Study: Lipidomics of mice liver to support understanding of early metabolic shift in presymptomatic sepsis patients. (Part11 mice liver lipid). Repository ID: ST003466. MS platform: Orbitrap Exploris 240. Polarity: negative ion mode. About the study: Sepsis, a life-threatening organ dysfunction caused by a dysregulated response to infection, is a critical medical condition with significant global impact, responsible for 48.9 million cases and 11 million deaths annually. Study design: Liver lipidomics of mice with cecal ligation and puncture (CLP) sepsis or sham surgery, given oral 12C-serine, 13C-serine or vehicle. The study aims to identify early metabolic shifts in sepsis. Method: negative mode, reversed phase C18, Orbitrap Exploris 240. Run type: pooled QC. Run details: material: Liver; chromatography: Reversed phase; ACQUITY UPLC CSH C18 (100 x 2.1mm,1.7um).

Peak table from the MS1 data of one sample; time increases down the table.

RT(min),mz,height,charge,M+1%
9.91,440.889,2.6e5,-,-
9.91,372.901,2.0e5,-,-
9.93,221.842,2.9e5,-,-
9.95,219.845,4.8e5,-,-
9.95,205.840,2.1e5,-,-
9.95,1082.117,2.1e5,1,93
9.95,207.837,2.0e5,-,-
9.95,215.868,1.9e5,-,-
9.95,229.874,1.4e5,-,-
9.96,341.049,4.1e5,-,-
9.96,1046.200,1.7e5,1,84
9.97,1019.181,6.8e5,1,87
9.97,1097.198,3.3e5,1,100
9.98,1021.184,9.5e5,-,-
10.00,766.539,9.2e5,-,-
10.00,1054.168,2.7e5,-,-
10.00,252.997,2.4e5,-,-
10.00,204.974,2.1e5,-,-
10.00,768.545,1.5e5,-,-
10.01,943.185,2.0e5,-,-
10.02,983.205,1.3e6,1,85
10.02,1088.128,2.5e5,-,-
10.02,945.185,2.1e5,1,67
10.03,221.025,1.0e6,-,-
10.03,767.542,4.3e5,-,-
10.03,968.572,1.7e5,-,-
10.03,952.234,1.7e5,1,90
10.04,966.565,8.9e5,-,-
10.04,817.158,6.8e5,-,-
10.04,820.157,2.7e5,-,-
10.04,641.107,2.1e5,1,54
10.05,820.563,1.1e6,-,-
10.05,1030.541,2.0e5,1,32
10.05,966.505,1.6e5,1,68
10.07,907.208,2.4e5,-,-
10.07,507.121,1.4e5,1,40
10.08,597.100,7.0e5,1,32
10.08,822.562,4.9e5,-,-
10.08,992.566,2.2e5,-,-
10.08,908.208,2.2e5,1,84
